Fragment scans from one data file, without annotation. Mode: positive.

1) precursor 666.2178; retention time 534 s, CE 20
'58.0654': 9; '232.9861': 18; '456.2237': 100

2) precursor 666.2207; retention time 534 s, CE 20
'58.0654': 11; '232.9858': 18; '456.2238': 100

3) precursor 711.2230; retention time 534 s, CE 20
'166.9731': 4; '218.2437': 3; '232.9863': 7; '296.0875': 4
'299.0920': 11; '311.3333': 4; '316.9297': 4; '322.1449': 11
'363.8440': 4; '366.9258': 4; '384.7561': 3; '435.2283': 13
'443.0594': 10; '464.7008': 4; '467.4498': 4; '469.0969': 14
'479.2171': 19; '487.1073': 5; '501.9985': 3; '503.3521': 3
'517.4717': 3; '520.6567': 4; '523.1639': 6; '523.2084': 100
'535.1577': 4; '541.0266': 8; '559.0355': 5; '580.2640': 4
'601.4759': 3; '626.7716': 4

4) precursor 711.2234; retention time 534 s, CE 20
'67.9750': 3; '232.9855': 9; '237.0910': 3; '296.1299': 3
'299.0917': 7; '322.1445': 13; '333.1469': 3; '418.2017': 9
'435.2293': 13; '443.0583': 11; '469.0458': 3; '469.0961': 16
'479.2185': 21; '487.1089': 6; '523.0149': 7; '523.2087': 100
'541.0270': 7; '547.9949': 3; '559.0366': 7; '562.2217': 3
'622.4399': 4

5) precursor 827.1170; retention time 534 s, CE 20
'58.0013': 6; '58.0631': 6; '91.9566': 6; '115.9886': 3
'119.0363': 6; '123.0708': 7; '136.0619': 36; '174.0607': 5
'178.2141': 9; '179.0317': 6; '232.9857': 15; '259.8997': 7
'268.1043': 16; '281.0996': 100; '321.8888': 6; '346.0273': 9
'360.7479': 6; '362.0241': 15; '364.0379': 7; '377.7855': 5
'380.0342': 6; '380.8183': 6; '413.1417': 16; '415.0914': 19
'430.4258': 6; '433.1006': 8; '434.0626': 8; '441.7580': 6
'494.0659': 43; '507.0614': 66; '512.0772': 15; '522.8304': 6
'560.1371': 7; '562.4563': 6; '639.1031': 13; '659.4938': 5

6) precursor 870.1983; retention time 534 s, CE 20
'58.0654': 19; '178.2261': 5; '232.9859': 9; '280.1913': 17
'456.2240': 100; '808.7809': 3; '825.2441': 3

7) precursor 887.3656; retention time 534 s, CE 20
'166.9101': 6; '203.1115': 4; '220.0837': 6; '232.9867': 12
'258.1854': 44; '266.7809': 6; '339.7158': 4; '345.7739': 6
'408.2488': 7; '426.0565': 6; '461.3775': 6; '596.2717': 100

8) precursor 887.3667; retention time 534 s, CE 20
'178.2293': 4; '232.9857': 3; '258.1858': 47; '596.2714': 100

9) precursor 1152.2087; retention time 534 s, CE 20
'294.0232': 4; '350.0133': 6; '410.0347': 48; '428.0454': 7
'429.0558': 100; '430.0591': 5; '605.0889': 16

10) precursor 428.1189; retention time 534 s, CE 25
'177.0547': 100; '252.1241': 4; '257.0698': 3

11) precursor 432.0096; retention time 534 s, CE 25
'56.0062': 4; '58.0652': 5; '123.9103': 4; '147.0439': 5
'182.1403': 4; '200.1406': 3; '221.0807': 5; '226.9688': 6
'236.7857': 3; '244.0580': 5; '244.9792': 48; '255.0308': 10
'255.0864': 11; '256.0350': 24; '256.0897': 9; '262.9897': 100
'274.0455': 6; '281.0012': 21; '293.8296': 4; '300.1668': 4
'316.0561': 5; '333.3466': 4; '335.0256': 26; '338.3532': 5
'353.0369': 25; '371.0460': 5; '380.9203': 5; '393.1117': 4
'394.4115': 5; '408.0164': 4; '408.9547': 4

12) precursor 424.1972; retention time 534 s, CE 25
'114.0660': 2; '130.0500': 2; '248.0916': 1; '248.1647': 44
'424.1969': 100

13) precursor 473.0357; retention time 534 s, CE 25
'59.9477': 7; '67.0222': 6; '76.1070': 4; '83.1016': 6
'98.8556': 6; '112.8696': 6; '150.0127': 7; '162.8938': 6
'165.8950': 4; '243.9938': 6; '244.9788': 43; '262.9896': 72
'264.2050': 7; '280.9999': 25; '295.0232': 12; '296.0216': 60
'315.1411': 6; '335.0258': 81; '353.0363': 100; '362.8319': 6
'371.0471': 25; '372.8674': 6; '404.7174': 7; '440.9403': 7

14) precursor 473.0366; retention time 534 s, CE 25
'53.9445': 6; '165.0907': 3; '169.1333': 6; '170.1370': 7
'177.0544': 18; '192.0783': 4; '226.9694': 6; '235.1868': 6
'244.9792': 41; '262.0056': 5; '262.9897': 79; '281.0002': 18
'296.0225': 38; '296.1859': 7; '297.0774': 5; '297.0956': 8
'297.1320': 8; '304.9956': 5; '335.0261': 99; '338.3962': 5
'353.0367': 100; '371.0469': 18; '373.6630': 5; '383.2483': 5

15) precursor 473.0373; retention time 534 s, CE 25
'85.0652': 4; '95.9051': 3; '131.0332': 4; '134.1066': 3
'208.7875': 4; '210.1384': 3; '241.0003': 8; '244.9800': 21
'262.9902': 48; '281.0010': 9; '284.9909': 6; '295.0250': 23
'296.0225': 100; '297.0214': 5; '309.8979': 4; '335.0269': 54
'340.8608': 4; '353.0374': 52; '371.0484': 9; '375.9782': 5
'410.9569': 6; '432.9013': 4; '433.8920': 4; '456.9350': 4

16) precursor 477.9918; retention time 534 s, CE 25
'82.9163': 5; '98.1298': 3; '99.9739': 3; '130.0038': 5
'142.8936': 3; '219.9057': 5; '229.1703': 5; '230.8200': 4
'239.1176': 6; '248.9502': 21; '258.3133': 5; '266.8752': 6
'266.9609': 91; '269.1757': 4; '284.9713': 19; '302.1506': 6
'308.0423': 6; '357.0081': 39; '373.0026': 7; '375.0182': 100
'379.7108': 4; '391.0133': 9; '393.0294': 31; '397.2599': 4
'407.4564': 5; '436.9650': 26; '454.9748': 66; '472.9854': 20

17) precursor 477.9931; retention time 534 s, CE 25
'123.8772': 4; '149.0663': 6; '177.9013': 5; '178.2281': 20
'188.8601': 5; '211.8024': 6; '214.9043': 5; '232.9866': 6
'248.0099': 6; '248.9513': 27; '266.9616': 81; '272.0469': 5
'284.9720': 24; '290.0193': 16; '302.0533': 9; '302.1015': 7
'302.1374': 41; '353.2486': 6; '357.0090': 48; '363.9938': 6
'373.0034': 11; '375.0190': 100; '393.0308': 28; '397.9605': 6
'418.0691': 9; '436.9663': 36; '454.9751': 49; '472.9858': 25

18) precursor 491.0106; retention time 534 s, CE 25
'50.0702': 4; '54.0428': 4; '55.8899': 5; '62.9875': 4
'111.8826': 4; '130.8240': 4; '133.1514': 4; '139.0876': 4
'144.8777': 4; '150.1409': 4; '159.1059': 4; '167.1620': 5
'182.0113': 16; '206.0111': 6; '223.0379': 6; '259.0755': 40
'273.0425': 100; '277.0858': 14; '279.9780': 5; '303.0657': 8
'304.0175': 10; '304.3030': 4; '315.1354': 5; '321.0754': 30
'352.9992': 10; '410.9553': 5; '411.1213': 5; '428.9649': 5
'485.4606': 4

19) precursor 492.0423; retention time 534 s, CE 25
'61.0397': 7; '223.0390': 3; '241.0495': 3; '244.9793': 6
'260.0787': 4; '262.9891': 5; '274.0421': 5; '287.0010': 82
'305.0116': 100; '323.0222': 18; '353.0358': 3

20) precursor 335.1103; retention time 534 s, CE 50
'55.0538': 10; '55.9339': 15; '56.9644': 54; '70.0645': 12
'84.9592': 8; '121.0281': 36; '130.0645': 10; '131.9964': 13
'139.9915': 9; '149.0229': 10; '149.9759': 24; '150.0070': 40
'157.9909': 8; '158.0596': 8; '165.9708': 94; '167.9866': 51
'169.0168': 11; '176.0016': 72; '176.9866': 16; '181.0168': 12
'183.9814': 59; '190.0174': 55; '191.9737': 9; '193.9656': 17
'193.9896': 12; '194.0122': 100; '194.9737': 25; '194.9973': 36
'197.9721': 14; '199.0274': 15; '208.0279': 90; '212.0225': 10
'221.9846': 71; '226.0385': 28; '234.0071': 19; '252.0180': 8

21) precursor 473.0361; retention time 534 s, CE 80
'56.9648': 18; '58.0652': 3; '64.9893': 6; '70.0653': 6
'76.9607': 3; '84.0442': 5; '147.9832': 17; '162.8437': 4
'163.0066': 18; '165.0222': 9; '165.9938': 81; '181.0172': 64
'183.0329': 54; '184.0044': 100; '199.0279': 76; '201.0437': 29
'227.0284': 5; '233.9469': 5; '289.9924': 5; '390.7439': 6
'455.8376': 5

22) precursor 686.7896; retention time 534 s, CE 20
'65.9430': 4; '167.0338': 9; '186.0758': 5; '200.1960': 3
'204.0868': 8; '232.9858': 9; '264.1313': 3; '274.0924': 100
'275.0959': 5; '292.1032': 24; '314.1714': 67; '315.1759': 8
'329.6509': 4; '415.2203': 4; '418.6702': 3; '496.8668': 3
'526.0004': 3; '671.8313': 3

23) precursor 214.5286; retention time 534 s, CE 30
'55.9336': 6; '56.9640': 29; '72.0800': 38; '73.0277': 6
'85.0277': 9; '90.9470': 13; '91.0536': 4; '98.9748': 6
'108.9578': 8; '113.9632': 6; '116.9855': 6; '121.0279': 100
'122.0313': 7; '131.9738': 8; '131.9964': 6; '134.9961': 5
'149.9400': 14; '149.9607': 16; '149.9762': 5; '150.0070': 46
'150.9843': 5; '154.0319': 8; '166.0075': 5; '167.9714': 13
'167.9866': 7; '168.0177': 18; '168.0475': 4; '169.0166': 4
'187.0277': 5; '191.9742': 40; '194.0125': 6; '208.0281': 7
'208.9894': 7; '209.0315': 12; '209.9848': 85; '210.0613': 5

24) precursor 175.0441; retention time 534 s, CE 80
'56.9649': 100; '70.9807': 4; '74.9755': 4; '78.0152': 3
'88.9912': 4; '91.0544': 6; '95.0493': 3

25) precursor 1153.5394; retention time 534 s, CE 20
'171.0752': 5; '178.2285': 4; '188.1018': 10; '211.1429': 5
'216.0966': 43; '217.1005': 4; '255.1079': 7; '273.1182': 30
'286.1748': 28; '287.1787': 4; '316.1602': 5; '326.1445': 8
'327.1283': 3; '343.1967': 3; '344.1552': 48; '345.1590': 6
'353.2172': 10; '381.2120': 15; '456.2441': 100; '457.2471': 22

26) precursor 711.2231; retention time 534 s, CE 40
'78.9720': 3; '116.0546': 4; '118.1069': 3; '122.9682': 4
'134.0129': 7; '146.0931': 4; '150.9774': 4; '152.8703': 5
'160.0282': 6; '161.0947': 5; '170.0497': 5; '196.0650': 5
'227.0704': 6; '232.9857': 4; '237.0916': 87; '238.0757': 5
'255.1022': 100; '264.3167': 5; '273.1126': 15; '305.1181': 6
'305.8017': 4; '322.1449': 11; '355.3654': 4; '417.0780': 9
'443.0587': 10; '480.0347': 5; '537.9694': 4; '539.4665': 4
'547.4741': 4; '662.8942': 4

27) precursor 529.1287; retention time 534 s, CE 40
'56.0665': 4; '86.0967': 4; '97.9917': 5; '116.0018': 6
'134.0126': 9; '161.0867': 4; '171.0090': 4; '178.2284': 8
'189.0204': 4; '196.0652': 4; '203.0342': 10; '237.0916': 83
'238.0756': 11; '255.1021': 100; '256.0619': 13; '256.0871': 4
'273.1129': 10; '279.0497': 5; '281.0824': 5; '286.1435': 5
'287.1476': 5; '297.0593': 4; '298.8199': 4; '299.0919': 12
'326.8249': 4; '333.9362': 7; '347.8936': 3; '373.0393': 5
'444.1713': 4; '450.9180': 4; '503.0534': 4

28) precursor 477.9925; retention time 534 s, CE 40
'69.9055': 4; '149.0597': 4; '177.0547': 14; '178.2251': 7
'180.0565': 3; '248.9506': 22; '266.9612': 100; '271.9249': 4
'284.9722': 22; '293.0465': 6; '295.0617': 5; '302.1031': 6
'302.1391': 15; '313.0727': 4; '322.7431': 4; '375.0192': 9
'425.2663': 4; '467.3721': 4

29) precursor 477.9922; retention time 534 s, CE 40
'142.0258': 4; '165.0415': 4; '204.0074': 7; '218.0432': 5
'239.1191': 6; '248.9507': 27; '263.7881': 3; '266.9617': 100
'277.0531': 4; '281.3177': 4; '284.9721': 29; '293.0463': 9
'293.2087': 3; '295.0617': 10; '302.1374': 24; '311.0570': 4
'313.8238': 4; '357.0097': 6; '375.0190': 18; '393.0302': 6
'456.9576': 3

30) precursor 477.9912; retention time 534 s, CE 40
'53.9165': 5; '81.0652': 5; '84.0807': 6; '93.0029': 6
'120.9099': 6; '121.0966': 6; '148.8244': 7; '175.9954': 6
'177.0546': 11; '178.2253': 10; '204.0069': 7; '238.0343': 6
'248.9505': 25; '251.1287': 6; '255.2408': 6; '261.8483': 6
'266.9611': 100; '284.9724': 27; '288.7635': 7; '291.0988': 6
'295.0617': 14; '302.1018': 5; '302.1383': 18; '308.0434': 7
'308.7090': 4; '363.3121': 7; '375.0188': 12; '393.0274': 7
'419.3071': 6; '438.9092': 7; '475.1715': 6

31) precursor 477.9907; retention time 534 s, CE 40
'54.0427': 5; '96.9572': 5; '114.0658': 6; '163.0966': 4
'177.0548': 4; '202.9987': 5; '204.0067': 7; '226.8593': 5
'248.9502': 23; '252.9035': 5; '266.9609': 100; '273.0439': 4
'284.9715': 32; '293.0461': 10; '295.0616': 11; '311.0562': 5
'313.0705': 5; '375.0193': 9; '393.0295': 6; '415.8061': 5
'448.1332': 4

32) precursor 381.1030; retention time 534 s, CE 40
'61.0400': 13; '85.0648': 6; '105.0332': 4; '118.0644': 11
'127.0746': 7; '164.0693': 27; '202.0459': 100

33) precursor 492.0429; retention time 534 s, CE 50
'59.0191': 4; '61.0397': 12; '65.9277': 6; '77.8983': 5
'82.9464': 5; '98.9866': 18; '115.0635': 6; '116.9970': 16
'135.0075': 9; '155.0941': 7; '163.0066': 15; '169.2159': 6
'181.0173': 79; '199.0279': 100; '223.0392': 13; '240.0950': 4
'241.0506': 14; '244.9791': 58; '262.9900': 65; '271.0261': 6
'274.0406': 10; '279.9839': 4; '281.0002': 9; '283.1172': 6
'389.6992': 7; '391.0889': 6; '398.3447': 7; '449.5155': 7
'464.4066': 7; '477.3046': 6; '482.5047': 6

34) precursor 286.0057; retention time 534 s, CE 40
'93.0698': 3; '97.9913': 3; '116.0021': 5; '134.0123': 3
'147.9832': 4; '163.0068': 16; '165.0225': 6; '165.9939': 14
'180.9949': 10; '181.0173': 90; '183.0330': 18; '183.0802': 3
'184.0043': 21; '196.9896': 4; '199.0278': 100; '199.0754': 23
'201.0435': 11; '213.0908': 4; '216.0874': 3; '217.0381': 7
'225.0646': 6; '230.1038': 5; '240.0883': 23; '241.0856': 9
'243.1015': 3; '244.9790': 5; '257.1171': 3; '262.9896': 8

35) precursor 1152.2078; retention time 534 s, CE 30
'234.0015': 5; '252.0122': 23; '270.0228': 39; '280.0075': 6
'294.0230': 39; '309.0340': 8; '312.0337': 17; '322.0180': 12
'350.0129': 27; '354.0233': 6; '368.0243': 3; '372.0340': 30
'410.0345': 18; '429.0556': 100; '430.0593': 5

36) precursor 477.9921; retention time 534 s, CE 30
'80.8893': 4; '82.9002': 4; '118.1543': 5; '118.9250': 4
'129.1023': 5; '137.0516': 4; '177.0546': 14; '248.9505': 31
'266.9613': 100; '278.7641': 4; '284.9718': 34; '289.9774': 4
'290.0344': 6; '302.1020': 14; '302.1387': 18; '308.0443': 8
'357.0086': 24; '372.9998': 5; '375.0186': 66; '393.0288': 19
'411.1834': 5; '436.3265': 5; '454.9749': 5

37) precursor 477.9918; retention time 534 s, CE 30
'64.0624': 3; '80.9987': 3; '150.1492': 3; '224.8562': 3
'232.9853': 4; '236.2328': 3; '239.1180': 3; '248.9505': 19
'265.7722': 3; '266.9610': 100; '284.9717': 28; '311.0566': 6
'357.0075': 21; '361.4396': 3; '373.0033': 5; '375.0185': 54
'391.0142': 3; '393.0288': 19; '436.9648': 5; '454.9757': 11
'457.4293': 3; '470.1611': 4

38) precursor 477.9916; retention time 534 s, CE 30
'105.9703': 4; '116.8744': 4; '117.0847': 4; '140.9669': 4
'165.1039': 4; '177.0546': 11; '248.9506': 27; '266.9611': 100
'282.0409': 5; '284.0923': 5; '284.9715': 30; '293.0454': 7
'302.1045': 10; '302.1384': 17; '304.8525': 4; '306.1946': 4
'310.2087': 4; '325.7512': 4; '357.0079': 31; '375.0185': 73
'381.8502': 4; '393.0294': 13; '436.9666': 7; '448.0508': 4
'454.9745': 8

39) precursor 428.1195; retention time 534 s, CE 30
'177.0547': 100; '217.0383': 4; '252.1240': 3; '257.0703': 3

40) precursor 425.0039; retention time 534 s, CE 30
'121.0266': 18; '188.9704': 10; '194.9963': 9; '204.9806': 14
'213.0070': 4; '221.9837': 11; '222.9913': 31; '233.9597': 22
'238.9863': 4; '239.9943': 5; '241.0020': 8; '247.9744': 6
'249.9785': 30; '250.9864': 59; '251.9706': 5; '251.9883': 3
'259.9754': 9; '263.9706': 3; '265.9951': 5; '266.9804': 8
'267.9891': 100; '274.9865': 6; '275.9942': 8; '277.0022': 4
'284.9915': 3; '287.9943': 6; '290.9815': 4; '299.9948': 5
'302.9816': 8; '304.9969': 4; '308.9922': 91; '309.9955': 7
'320.9923': 19; '339.0027': 9; '348.9870': 3; '361.9952': 5

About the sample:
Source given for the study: Homo sapiens
Title: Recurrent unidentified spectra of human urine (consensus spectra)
